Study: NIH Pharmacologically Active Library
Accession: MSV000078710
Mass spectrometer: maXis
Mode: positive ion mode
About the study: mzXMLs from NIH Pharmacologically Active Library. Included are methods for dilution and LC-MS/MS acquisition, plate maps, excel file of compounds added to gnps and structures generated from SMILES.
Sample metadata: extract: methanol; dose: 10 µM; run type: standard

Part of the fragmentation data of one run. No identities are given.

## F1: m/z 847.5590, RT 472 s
```
142.911   35%
174.844   30%
185.110   100%
186.116   59%
188.104   59%
188.138   44%
495.263   31%
685.438   75%
686.432   49%
808.007   68%
```

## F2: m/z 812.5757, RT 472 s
```
137.841   19%
147.090   52%
148.111   56%
149.112   28%
150.127   100%
151.126   43%
439.207   19%
495.266   18%
685.428   19%
686.445   21%
```

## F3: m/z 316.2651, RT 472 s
```
132.066   8%
154.017   16%
194.097   8%
197.078   7%
228.139   7%
286.216   16%
287.216   8%
300.233   36%
301.238   15%
316.264   100%
```

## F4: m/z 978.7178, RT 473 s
```
269.869   5%
313.227   6%
314.212   4%
316.262   100%
317.265   27%
318.265   9%
319.206   4%
675.460   4%
975.734   13%
976.745   19%
```

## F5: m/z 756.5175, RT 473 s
```
94.065   94%
284.252   21%
380.820   21%
495.254   32%
535.294   21%
551.325   57%
608.393   22%
647.399   29%
685.434   100%
686.431   70%
```

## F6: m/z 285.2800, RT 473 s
```
104.060   35%
155.085   39%
185.120   34%
185.198   38%
186.118   36%
198.124   40%
210.123   80%
212.142   100%
226.153   34%
238.121   34%
```

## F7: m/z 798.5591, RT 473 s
```
134.094   15%
136.112   100%
137.109   18%
138.088   22%
439.196   17%
495.263   10%
608.398   10%
663.434   11%
685.429   14%
796.533   13%
```

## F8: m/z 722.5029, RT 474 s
```
439.203   7%
495.265   12%
551.327   6%
607.392   8%
685.435   100%
686.436   20%
```

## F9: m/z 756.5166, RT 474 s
```
87.971   19%
94.065   100%
551.312   21%
621.405   21%
685.432   94%
686.431   57%
687.440   19%
688.441   21%
691.915   26%
693.407   28%
```

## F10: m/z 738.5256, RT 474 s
```
439.208   64%
442.207   44%
495.259   100%
496.276   61%
551.321   51%
607.386   59%
608.744   33%
685.446   64%
735.454   33%
735.497   34%
```

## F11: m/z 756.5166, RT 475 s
```
94.066   84%
440.251   16%
495.256   19%
496.268   15%
651.290   14%
685.433   100%
686.431   58%
687.434   36%
692.422   16%
693.411   18%
```

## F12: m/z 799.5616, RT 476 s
```
108.088   9%
109.085   9%
133.074   14%
136.017   10%
136.113   100%
137.109   51%
439.204   12%
495.274   14%
496.269   13%
685.450   12%
```

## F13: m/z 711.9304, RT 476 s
```
383.144   46%
384.195   37%
495.271   45%
609.402   38%
647.428   100%
648.417   44%
648.456   56%
664.335   41%
691.915   39%
704.361   38%
```

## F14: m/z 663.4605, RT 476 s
```
327.078   25%
383.141   51%
384.143   13%
439.203   58%
440.206   21%
495.266   100%
496.269   31%
551.328   56%
552.330   20%
607.390   13%
```

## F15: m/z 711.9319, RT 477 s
```
439.209   51%
440.205   35%
479.240   37%
647.414   100%
648.288   45%
648.425   40%
649.319   38%
663.463   42%
669.461   37%
687.463   43%
```

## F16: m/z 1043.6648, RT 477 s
```
647.419   41%
648.419   25%
663.443   15%
664.321   19%
691.413   100%
691.916   88%
692.415   67%
692.908   74%
693.408   29%
720.375   25%
```

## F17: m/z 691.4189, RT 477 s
```
126.873   9%
397.248   10%
466.132   8%
495.561   9%
551.330   12%
686.440   8%
687.440   53%
688.443   100%
689.449   30%
689.555   11%
```

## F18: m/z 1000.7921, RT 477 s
```
338.341   100%
339.343   38%
341.267   56%
439.204   42%
495.265   71%
551.326   88%
607.390   63%
609.402   41%
663.450   59%
664.454   39%
```

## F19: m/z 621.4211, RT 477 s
```
145.106   20%
171.145   21%
207.208   20%
219.162   20%
227.118   20%
513.266   32%
520.333   31%
617.456   20%
619.411   31%
621.419   100%
```

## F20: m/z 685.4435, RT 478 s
```
685.435   100%
```

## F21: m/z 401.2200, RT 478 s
```
147.118   80%
191.140   88%
192.144   48%
222.021   100%
263.051   54%
278.078   74%
291.074   55%
344.663   54%
352.685   51%
367.088   47%
```

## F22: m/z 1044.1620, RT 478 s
```
647.415   25%
648.416   22%
663.456   12%
664.316   14%
691.410   100%
691.910   80%
692.412   78%
692.911   54%
693.414   25%
704.366   13%
```

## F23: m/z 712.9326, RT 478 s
```
148.128   30%
283.163   30%
331.212   31%
423.168   29%
460.109   33%
592.218   38%
647.425   100%
687.443   29%
691.924   30%
704.351   36%
```

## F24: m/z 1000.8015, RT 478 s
```
338.344   77%
339.344   41%
439.202   46%
495.261   100%
551.325   92%
552.323   35%
607.387   59%
608.389   42%
663.450   49%
664.456   51%
```

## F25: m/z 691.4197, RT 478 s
```
138.131   11%
147.112   11%
193.155   12%
315.944   10%
438.294   10%
687.436   94%
687.524   15%
688.444   100%
689.447   26%
689.500   12%
```

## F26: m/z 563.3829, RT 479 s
```
94.061   54%
259.989   48%
264.126   50%
273.165   51%
281.296   51%
464.264   48%
518.337   50%
552.332   46%
561.376   100%
561.403   95%
```

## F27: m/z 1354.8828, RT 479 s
```
647.424   28%
685.426   52%
686.437   84%
687.439   67%
688.446   28%
691.415   90%
691.913   77%
692.411   100%
692.912   66%
693.408   27%
```

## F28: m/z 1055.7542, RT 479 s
```
393.296   62%
394.299   18%
685.434   100%
686.438   49%
687.440   12%
```

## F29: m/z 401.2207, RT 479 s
```
133.152   58%
147.117   98%
201.164   58%
209.126   60%
230.036   58%
246.087   66%
248.093   59%
278.080   69%
345.660   70%
352.681   100%
```

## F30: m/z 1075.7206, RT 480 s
```
301.139   7%
413.264   39%
414.265   9%
685.432   100%
686.433   51%
687.439   11%
```

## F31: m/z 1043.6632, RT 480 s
```
385.290   16%
647.423   40%
648.416   31%
691.411   79%
691.911   87%
692.407   100%
692.909   52%
693.405   34%
693.919   24%
720.382   32%
```

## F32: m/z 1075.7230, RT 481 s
```
301.142   6%
413.265   36%
414.267   13%
685.434   100%
686.437   43%
687.436   12%
```

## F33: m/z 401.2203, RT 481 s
```
191.143   100%
248.083   35%
262.050   68%
271.105   37%
278.073   49%
280.074   64%
326.141   39%
345.153   48%
353.182   51%
353.681   57%
```

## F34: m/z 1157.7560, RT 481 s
```
158.960   14%
331.208   18%
494.343   14%
495.297   44%
495.406   19%
496.303   17%
496.487   17%
497.387   14%
685.439   100%
686.434   49%
```

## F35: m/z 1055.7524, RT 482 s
```
149.023   30%
363.296   16%
390.895   15%
393.292   69%
394.300   35%
663.446   21%
685.435   100%
685.503   20%
686.436   50%
687.434   16%
```

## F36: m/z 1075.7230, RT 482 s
```
411.310   18%
411.349   29%
413.265   48%
413.307   12%
415.302   28%
417.319   25%
495.260   14%
685.431   100%
686.444   50%
687.438   11%
```

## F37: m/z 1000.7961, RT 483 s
```
341.267   37%
342.273   43%
439.201   37%
495.265   99%
551.329   100%
552.341   38%
607.388   92%
608.390   52%
663.448   100%
664.453   34%
```

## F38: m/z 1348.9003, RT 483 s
```
685.433   100%
686.437   42%
687.438   13%
691.405   4%
```

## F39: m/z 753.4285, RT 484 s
```
94.066   48%
95.069   21%
431.132   11%
647.408   14%
648.414   12%
685.433   100%
686.436   31%
693.401   14%
720.385   11%
722.358   11%
```

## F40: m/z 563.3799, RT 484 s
```
103.059   24%
108.080   23%
298.245   27%
446.133   32%
519.362   22%
522.374   22%
548.419   23%
561.393   54%
561.443   35%
563.378   100%
```

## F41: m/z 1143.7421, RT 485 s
```
481.283   23%
482.286   7%
685.435   100%
686.437   51%
687.440   10%
```

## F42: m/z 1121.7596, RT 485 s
```
439.202   25%
495.264   100%
496.267   40%
551.329   96%
552.330   41%
607.392   96%
608.395   50%
663.452   96%
664.456   46%
665.450   15%
```

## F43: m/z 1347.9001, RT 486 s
```
685.435   100%
686.439   45%
687.436   10%
```

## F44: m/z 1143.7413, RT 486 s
```
481.282   21%
482.285   7%
685.433   100%
686.436   54%
687.437   13%
```

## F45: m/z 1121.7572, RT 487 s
```
459.370   23%
495.264   85%
496.268   37%
551.327   100%
552.337   33%
553.334   21%
607.393   66%
608.396   33%
663.455   47%
664.450   43%
```

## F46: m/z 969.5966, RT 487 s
```
304.295   42%
305.913   47%
306.210   37%
309.130   66%
481.277   69%
482.293   27%
511.293   100%
512.295   62%
513.274   30%
685.431   29%
```

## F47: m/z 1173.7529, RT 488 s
```
511.290   45%
512.297   18%
513.297   4%
685.434   100%
686.434   40%
687.445   6%
```

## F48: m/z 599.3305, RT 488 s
```
48.966   77%
114.090   84%
152.095   100%
194.996   87%
241.195   84%
417.293   79%
430.702   80%
515.188   93%
530.969   82%
562.859   97%
```

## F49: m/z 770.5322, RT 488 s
```
107.074   8%
108.081   100%
109.081   9%
272.162   9%
495.263   20%
551.320   20%
608.384   8%
637.376   8%
663.465   11%
685.415   33%
```

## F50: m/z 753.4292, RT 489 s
```
93.917   10%
94.065   31%
203.179   10%
419.251   10%
480.279   10%
685.430   100%
686.435   36%
687.446   18%
691.936   10%
750.498   16%
```

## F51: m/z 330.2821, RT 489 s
```
202.128   7%
240.264   7%
272.195   5%
300.232   15%
301.232   8%
305.196   5%
314.247   34%
315.252   17%
316.259   6%
330.278   100%
```

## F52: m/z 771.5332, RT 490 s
```
108.080   100%
109.079   18%
110.064   10%
439.200   13%
495.266   19%
551.336   13%
607.390   16%
685.428   31%
686.432   10%
718.487   10%
```

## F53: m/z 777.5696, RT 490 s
```
114.093   22%
439.204   13%
495.268   25%
496.260   15%
551.317   18%
552.334   17%
607.387   34%
608.439   15%
663.451   15%
777.569   100%
```

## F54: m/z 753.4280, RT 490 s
```
94.065   36%
422.783   15%
495.245   18%
495.284   18%
685.427   100%
686.433   30%
687.454   17%
692.418   13%
749.997   24%
751.799   14%
```

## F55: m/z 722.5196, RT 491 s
```
439.200   5%
495.264   10%
551.326   5%
685.434   100%
686.436   22%
```

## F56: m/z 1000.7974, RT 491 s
```
439.201   28%
440.202   12%
495.265   100%
496.267   29%
551.327   83%
552.328   26%
607.390   68%
608.391   35%
663.450   69%
664.451   30%
```

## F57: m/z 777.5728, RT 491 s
```
114.067   17%
114.090   44%
440.215   23%
495.260   51%
496.272   21%
551.326   66%
607.383   29%
663.459   18%
693.957   17%
777.568   100%
```

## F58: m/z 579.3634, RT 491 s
```
259.056   29%
315.111   47%
337.095   57%
338.103   36%
393.164   70%
394.164   26%
449.226   100%
450.225   83%
505.283   66%
506.292   27%
```

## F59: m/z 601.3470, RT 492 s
```
75.932   11%
197.084   12%
226.944   12%
233.253   12%
365.272   11%
424.143   10%
598.499   15%
599.333   14%
599.496   14%
601.339   100%
```

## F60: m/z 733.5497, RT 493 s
```
175.020   13%
175.961   12%
183.019   13%
338.344   13%
393.287   13%
425.284   15%
497.259   12%
663.442   13%
688.452   20%
733.541   100%
```

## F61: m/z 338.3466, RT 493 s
```
100.076   65%
107.086   78%
109.103   64%
111.081   82%
111.115   62%
114.092   64%
121.101   100%
135.117   89%
149.133   67%
338.347   51%
```

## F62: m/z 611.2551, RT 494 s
```
104.066   1%
154.970   1%
235.045   1%
289.096   1%
307.087   1%
345.164   1%
346.160   1%
497.282   1%
520.293   1%
611.249   100%
```

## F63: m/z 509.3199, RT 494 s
```
123.862   10%
179.029   9%
187.004   9%
238.237   8%
466.314   9%
469.381   10%
470.369   10%
506.803   8%
507.327   11%
509.313   100%
```

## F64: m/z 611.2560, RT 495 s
```
147.119   2%
154.969   2%
228.150   1%
298.080   1%
309.112   1%
345.161   1%
346.170   1%
506.279   1%
520.282   1%
611.249   100%
```

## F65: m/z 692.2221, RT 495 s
```
222.916   9%
289.099   8%
383.065   27%
385.067   22%
406.970   9%
651.189   100%
652.191   49%
653.187   51%
654.185   19%
689.520   11%
```

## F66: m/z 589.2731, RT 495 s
```
265.079   43%
289.100   55%
305.075   96%
345.160   43%
361.141   38%
477.145   100%
478.143   40%
533.204   90%
534.216   51%
587.412   34%
```

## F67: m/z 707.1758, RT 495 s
```
122.096   25%
223.060   11%
225.065   11%
266.998   11%
301.064   11%
303.014   12%
342.021   12%
356.077   12%
357.072   20%
707.167   100%
```

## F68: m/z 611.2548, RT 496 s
```
121.070   2%
149.040   2%
257.840   2%
283.269   3%
289.105   3%
308.296   2%
515.455   2%
608.410   2%
609.504   2%
611.250   100%
```

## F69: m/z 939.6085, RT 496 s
```
177.127   31%
226.946   32%
249.111   35%
274.182   36%
416.168   39%
528.296   37%
577.367   48%
661.412   61%
685.430   44%
937.575   100%
```

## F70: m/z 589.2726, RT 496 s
```
289.096   30%
305.076   68%
306.083   27%
345.165   39%
361.139   45%
477.138   100%
479.145   28%
533.203   88%
534.219   36%
589.264   36%
```

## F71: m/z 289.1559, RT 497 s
```
106.063   90%
123.084   72%
133.108   90%
154.082   69%
160.121   100%
171.118   90%
185.122   76%
249.199   76%
258.134   67%
272.212   85%
```

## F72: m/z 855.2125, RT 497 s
```
225.041   22%
285.012   26%
300.077   23%
343.017   30%
355.072   31%
356.072   28%
685.444   26%
750.291   21%
853.612   25%
855.203   100%
```

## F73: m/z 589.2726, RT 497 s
```
132.988   59%
147.115   52%
211.031   55%
289.098   81%
305.072   100%
345.166   48%
421.079   62%
477.145   83%
478.138   65%
533.205   99%
```

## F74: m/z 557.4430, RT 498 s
```
129.077   7%
135.116   7%
167.117   8%
191.186   6%
525.851   7%
554.388   8%
554.427   9%
555.361   9%
555.458   12%
557.437   100%
```

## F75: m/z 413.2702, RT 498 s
```
134.095   100%
149.127   81%
207.199   84%
225.163   97%
230.193   75%
253.816   73%
300.234   71%
303.306   89%
352.334   83%
367.226   87%
```

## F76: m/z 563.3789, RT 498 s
```
100.117   11%
109.100   11%
187.175   10%
378.726   11%
521.286   13%
525.302   17%
526.421   14%
560.385   13%
561.402   19%
563.373   100%
```

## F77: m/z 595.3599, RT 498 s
```
96.095   27%
101.055   27%
158.963   48%
228.936   29%
449.288   28%
482.276   27%
498.266   27%
592.390   55%
592.884   28%
595.352   100%
```

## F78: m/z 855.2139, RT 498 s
```
78.934   35%
266.996   32%
355.068   60%
356.070   48%
578.156   33%
852.551   33%
853.549   41%
853.566   36%
853.609   66%
855.205   100%
```

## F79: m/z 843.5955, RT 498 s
```
181.115   19%
243.123   22%
431.343   21%
503.327   28%
755.497   100%
756.500   65%
757.505   51%
813.581   21%
814.571   28%
843.606   27%
```

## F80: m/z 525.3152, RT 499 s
```
109.073   72%
149.135   84%
177.183   84%
185.117   100%
256.267   84%
370.368   78%
383.466   75%
431.012   81%
483.357   98%
523.589   78%
```

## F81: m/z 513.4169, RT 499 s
```
122.096   79%
151.147   46%
158.968   43%
161.115   52%
183.809   44%
366.231   43%
510.501   56%
511.329   46%
511.383   56%
511.407   100%
```

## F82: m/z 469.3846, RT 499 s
```
104.976   10%
107.091   14%
156.952   14%
158.101   10%
261.261   10%
287.172   15%
345.231   11%
467.335   17%
467.369   25%
469.382   100%
```

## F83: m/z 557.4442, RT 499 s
```
95.085   55%
181.104   60%
215.184   62%
239.092   68%
307.305   89%
491.132   73%
554.458   64%
555.363   57%
555.428   100%
555.460   88%
```

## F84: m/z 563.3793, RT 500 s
```
187.102   10%
236.983   9%
262.153   11%
276.160   11%
512.793   9%
521.383   12%
560.390   10%
561.355   17%
561.393   25%
563.377   100%
```

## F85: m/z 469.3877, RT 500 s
```
159.121   15%
207.116   9%
244.097   10%
254.175   10%
268.162   9%
330.311   10%
332.964   10%
452.398   10%
467.300   11%
469.384   100%
```

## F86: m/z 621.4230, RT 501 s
```
129.991   18%
133.104   13%
135.114   13%
259.951   13%
331.154   14%
427.400   15%
487.382   16%
619.396   18%
619.487   13%
621.417   100%
```

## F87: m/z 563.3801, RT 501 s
```
177.170   13%
226.952   16%
227.205   13%
259.223   13%
452.229   13%
519.430   13%
520.465   13%
561.344   14%
561.398   26%
563.375   100%
```

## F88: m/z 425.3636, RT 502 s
```
121.061   73%
130.167   70%
158.103   85%
162.047   78%
176.077   72%
284.293   69%
293.351   82%
352.252   69%
408.333   73%
423.306   100%
```

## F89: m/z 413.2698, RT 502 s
```
179.189   62%
197.906   74%
212.147   64%
241.196   62%
271.241   65%
314.277   74%
357.275   61%
398.334   100%
410.384   67%
411.374   71%
```

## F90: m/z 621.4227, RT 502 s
```
132.987   15%
208.143   14%
327.078   13%
347.245   13%
356.403   18%
441.367   15%
567.336   23%
619.415   15%
619.456   14%
621.418   100%
```

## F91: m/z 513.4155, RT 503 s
```
109.100   44%
135.109   44%
145.106   45%
178.162   51%
184.119   43%
277.167   43%
401.225   71%
455.460   42%
511.395   87%
513.411   100%
```

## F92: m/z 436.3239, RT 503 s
```
324.190   3%
351.221   5%
365.231   3%
380.257   21%
381.256   5%
406.271   4%
420.290   10%
421.305   5%
422.294   3%
436.320   100%
```

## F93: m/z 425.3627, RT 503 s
```
163.145   7%
243.128   7%
391.257   15%
392.255   10%
393.286   24%
407.297   31%
408.299   21%
423.169   8%
423.326   100%
423.379   10%
```

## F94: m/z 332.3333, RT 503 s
```
91.052   44%
129.986   44%
160.112   40%
163.092   48%
200.108   40%
215.118   52%
287.149   44%
301.174   67%
330.275   41%
332.336   100%
```

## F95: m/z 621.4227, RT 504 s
```
132.102   17%
200.127   17%
340.362   27%
358.404   19%
518.837   19%
570.383   18%
581.404   21%
619.392   20%
619.434   22%
621.417   100%
```

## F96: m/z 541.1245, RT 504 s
```
47.998   26%
124.120   24%
271.159   24%
418.339   28%
421.304   29%
477.671   25%
539.382   29%
539.426   69%
539.509   31%
541.127   100%
```

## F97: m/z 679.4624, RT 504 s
```
222.971   21%
439.203   43%
495.262   23%
551.328   40%
556.466   19%
567.881   19%
607.402   28%
664.452   25%
677.463   39%
679.461   100%
```

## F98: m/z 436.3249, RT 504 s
```
351.220   4%
364.225   8%
365.231   2%
380.257   19%
381.262   6%
406.274   4%
420.291   9%
421.293   4%
422.301   3%
436.320   100%
```

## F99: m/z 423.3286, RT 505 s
```
349.254   4%
351.229   4%
366.254   3%
391.259   7%
392.265   6%
393.282   10%
394.279   4%
407.291   33%
408.297   16%
423.325   100%
```

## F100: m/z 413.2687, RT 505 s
```
109.100   80%
150.130   78%
157.104   100%
160.202   80%
211.221   100%
213.149   83%
254.242   82%
258.938   93%
272.202   80%
399.341   92%
```

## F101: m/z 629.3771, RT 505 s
```
97.061   24%
129.064   23%
236.909   23%
361.221   24%
439.199   24%
581.853   23%
626.331   22%
627.393   24%
627.558   37%
629.369   100%
```

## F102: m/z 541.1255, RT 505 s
```
148.125   26%
333.193   28%
375.233   24%
406.934   23%
474.978   23%
502.819   25%
528.684   24%
538.370   24%
539.443   34%
541.118   100%
```

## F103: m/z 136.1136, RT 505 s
```
83.094   8%
106.066   22%
107.063   31%
109.006   22%
120.079   60%
121.088   100%
122.090   31%
134.072   31%
```

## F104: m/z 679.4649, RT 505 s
```
284.853   27%
339.347   47%
439.202   58%
551.330   28%
552.337   46%
607.390   36%
608.402   36%
675.904   27%
677.441   45%
679.464   100%
```

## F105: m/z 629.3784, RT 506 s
```
62.034   71%
176.154   71%
248.097   80%
310.159   84%
329.090   87%
331.676   87%
475.286   100%
583.885   73%
625.913   85%
627.407   93%
```

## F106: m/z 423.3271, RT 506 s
```
136.078   33%
211.817   32%
268.116   33%
365.230   57%
366.248   72%
380.251   41%
391.379   33%
392.257   36%
407.285   100%
408.286   70%
```

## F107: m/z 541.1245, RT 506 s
```
107.087   59%
135.111   52%
160.122   58%
302.063   48%
314.298   49%
362.205   50%
391.265   52%
419.264   48%
424.759   58%
541.121   100%
```

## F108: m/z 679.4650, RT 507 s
```
149.042   23%
249.164   17%
562.954   16%
635.419   16%
676.179   16%
676.417   17%
677.103   19%
677.441   25%
677.457   35%
679.460   100%
```

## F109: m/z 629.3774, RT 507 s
```
223.075   9%
298.197   8%
358.273   8%
384.145   8%
592.942   10%
626.431   12%
626.540   12%
627.362   8%
627.567   9%
629.374   100%
```

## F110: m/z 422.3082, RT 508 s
```
121.089   20%
130.154   21%
174.094   23%
290.226   23%
324.198   20%
361.448   21%
391.265   21%
407.280   27%
419.280   22%
422.302   100%
```

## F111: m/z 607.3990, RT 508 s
```
109.079   21%
299.054   25%
327.074   28%
384.137   25%
439.203   53%
440.198   26%
495.258   100%
551.333   21%
604.386   28%
605.411   62%
```

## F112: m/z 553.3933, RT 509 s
```
115.965   46%
122.097   53%
125.994   50%
450.432   49%
530.874   49%
550.620   58%
551.024   45%
551.369   96%
551.422   100%
551.620   61%
```

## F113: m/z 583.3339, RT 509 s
```
136.025   8%
221.153   9%
235.240   8%
283.263   11%
516.374   10%
542.767   9%
580.716   10%
581.361   22%
581.481   14%
583.330   100%
```

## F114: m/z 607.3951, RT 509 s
```
327.080   86%
328.073   36%
383.139   38%
495.269   100%
551.323   32%
604.392   41%
605.408   55%
605.416   49%
605.571   35%
607.396   36%
```

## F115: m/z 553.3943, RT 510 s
```
159.018   14%
284.813   15%
298.356   22%
299.060   16%
423.218   16%
550.627   18%
551.364   30%
551.416   18%
551.628   19%
553.388   100%
```

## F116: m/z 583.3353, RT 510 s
```
104.974   18%
117.089   17%
138.108   17%
352.846   16%
439.420   17%
441.241   16%
497.276   22%
498.278   23%
579.268   25%
583.331   100%
```

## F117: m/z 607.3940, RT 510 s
```
98.987   39%
327.083   68%
355.077   36%
383.147   74%
439.196   69%
495.267   100%
496.274   70%
497.279   80%
605.429   57%
605.466   40%
```

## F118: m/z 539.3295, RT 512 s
```
441.216   26%
442.218   7%
443.216   6%
497.279   100%
498.280   32%
499.281   6%
537.329   5%
537.401   6%
539.326   11%
```
